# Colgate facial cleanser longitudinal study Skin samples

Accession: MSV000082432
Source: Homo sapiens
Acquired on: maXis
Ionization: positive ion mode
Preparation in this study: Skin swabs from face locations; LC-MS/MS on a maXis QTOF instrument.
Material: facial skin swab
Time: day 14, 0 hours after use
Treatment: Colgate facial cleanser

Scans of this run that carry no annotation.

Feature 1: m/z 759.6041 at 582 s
147.100 | 25 / 175.139 | 16 / 201.118 | 32 / 212.248 | 24 / 227.205 | 30 / 257.243 | 19 / 271.260 | 14 / 281.241 | 17 / 295.257 | 14 / 297.244 | 28 / 307.259 | 26 / 309.276 | 26 / 310.285 | 27 / 329.302 | 17 / 348.271 | 16 / 349.281 | 17 / 356.975 | 33 / 371.358 | 22 / 381.319 | 22 / 413.333 | 14 / 432.298 | 18 / 531.324 | 17 / 579.445 | 20 / 722.034 | 26 / 755.575 | 12 / 756.560 | 52 / 757.582 | 355 / 759.595 | 1000

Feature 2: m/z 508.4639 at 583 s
141.169 | 42 / 167.152 | 28 / 183.215 | 27 / 219.207 | 31 / 226.217 | 1000 / 227.218 | 116 / 244.226 | 274 / 245.248 | 45 / 254.248 | 49 / 254.982 | 27 / 255.263 | 45 / 272.286 | 31 / 281.298 | 37 / 282.273 | 147 / 297.240 | 21 / 298.276 | 60 / 299.307 | 27 / 308.288 | 25 / 309.306 | 42 / 311.322 | 30 / 381.803 | 26 / 421.367 | 27 / 436.453 | 23 / 442.149 | 26 / 465.355 | 27 / 505.330 | 22 / 506.455 | 20

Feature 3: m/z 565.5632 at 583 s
180.105 | 197 / 198.113 | 178 / 199.172 | 268 / 249.206 | 234 / 255.232 | 212 / 262.260 | 197 / 264.258 | 223 / 278.289 | 160 / 281.250 | 253 / 281.302 | 335 / 282.280 | 1000 / 283.282 | 331 / 289.263 | 305 / 293.297 | 160 / 299.302 | 636 / 300.302 | 346 / 309.203 | 219 / 309.326 | 379 / 310.314 | 792 / 311.305 | 424 / 326.242 | 290 / 327.336 | 234 / 329.357 | 279 / 353.258 | 182 / 527.274 | 234 / 532.513 | 204 / 549.458 | 186 / 563.376 | 208

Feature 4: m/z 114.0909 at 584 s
113.060 | 166 / 114.091 | 1000

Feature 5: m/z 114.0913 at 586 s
78.901 | 53 / 114.090 | 1000

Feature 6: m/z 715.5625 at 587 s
115.080 | 71 / 115.111 | 118 / 116.917 | 50 / 118.093 | 86 / 141.081 | 73 / 175.927 | 50 / 178.067 | 55 / 191.168 | 47 / 234.180 | 64 / 267.237 | 133 / 281.243 | 62 / 282.243 | 42 / 295.265 | 83 / 309.068 | 54 / 309.276 | 54 / 312.218 | 42 / 349.249 | 56 / 367.277 | 76 / 447.318 | 71 / 455.282 | 68 / 499.341 | 56 / 547.428 | 124 / 548.430 | 51 / 629.045 | 72 / 635.363 | 53 / 712.548 | 106 / 713.551 | 1000 / 715.566 | 939

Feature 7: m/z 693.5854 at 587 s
97.103 | 233 / 117.094 | 315 / 141.167 | 265 / 145.106 | 229 / 211.242 | 176 / 227.199 | 505 / 227.236 | 348 / 233.146 | 337 / 241.213 | 190 / 253.223 | 204 / 269.250 | 165 / 269.288 | 960 / 270.294 | 186 / 281.259 | 215 / 291.216 | 333 / 297.275 | 172 / 327.325 | 1000 / 328.327 | 211 / 329.917 | 168 / 335.253 | 165 / 351.174 | 176 / 367.278 | 176 / 385.367 | 298 / 465.354 | 211 / 466.245 | 201 / 605.372 | 172 / 689.455 | 190 / 691.454 | 323

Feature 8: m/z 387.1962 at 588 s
198.079 | 293 / 251.127 | 439 / 338.342 | 390 / 342.191 | 423 / 353.235 | 423 / 385.250 | 98 / 385.291 | 1000

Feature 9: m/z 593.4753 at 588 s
101.059 | 67 / 123.080 | 58 / 142.089 | 70 / 175.123 | 51 / 255.166 | 15 / 264.286 | 58 / 281.239 | 51 / 285.007 | 43 / 310.310 | 28 / 313.323 | 42 / 327.322 | 83 / 374.061 | 28 / 421.162 | 58 / 576.568 | 34 / 589.720 | 28 / 591.372 | 95 / 591.466 | 107 / 591.504 | 123 / 593.470 | 1000

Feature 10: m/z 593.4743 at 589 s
111.116 | 42 / 161.135 | 41 / 170.115 | 103 / 188.126 | 48 / 213.103 | 32 / 219.208 | 35 / 255.222 | 55 / 280.241 | 28 / 281.047 | 31 / 284.257 | 34 / 293.105 | 34 / 310.319 | 100 / 312.314 | 51 / 349.156 | 30 / 349.251 | 48 / 407.950 | 24 / 425.096 | 34 / 431.208 | 33 / 463.442 | 28 / 517.497 | 43 / 535.415 | 41 / 535.538 | 42 / 538.580 | 32 / 547.270 | 26 / 590.518 | 31 / 591.480 | 45 / 591.563 | 26 / 593.471 | 1000

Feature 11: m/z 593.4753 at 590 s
101.069 | 73 / 159.079 | 46 / 193.085 | 44 / 204.140 | 24 / 213.223 | 26 / 255.241 | 25 / 293.262 | 60 / 297.107 | 50 / 309.282 | 44 / 310.317 | 52 / 311.231 | 49 / 315.251 | 23 / 382.296 | 18 / 391.245 | 29 / 513.293 | 33 / 538.432 | 33 / 575.399 | 31 / 579.556 | 41 / 589.454 | 26 / 591.408 | 76 / 591.502 | 113 / 591.711 | 23 / 593.479 | 1000

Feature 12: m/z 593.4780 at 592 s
109.076 | 72 / 126.135 | 46 / 158.056 | 57 / 225.103 | 47 / 233.168 | 58 / 263.105 | 50 / 269.107 | 62 / 290.163 | 49 / 311.309 | 13 / 318.844 | 21 / 328.346 | 54 / 376.192 | 60 / 591.497 | 158 / 591.570 | 16 / 593.474 | 1000

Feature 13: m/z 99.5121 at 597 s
90.506 | 263 / 92.949 | 212 / 99.513 | 1000

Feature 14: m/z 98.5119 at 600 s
87.005 | 1000 / 89.959 | 126 / 90.947 | 663 / 96.011 | 523
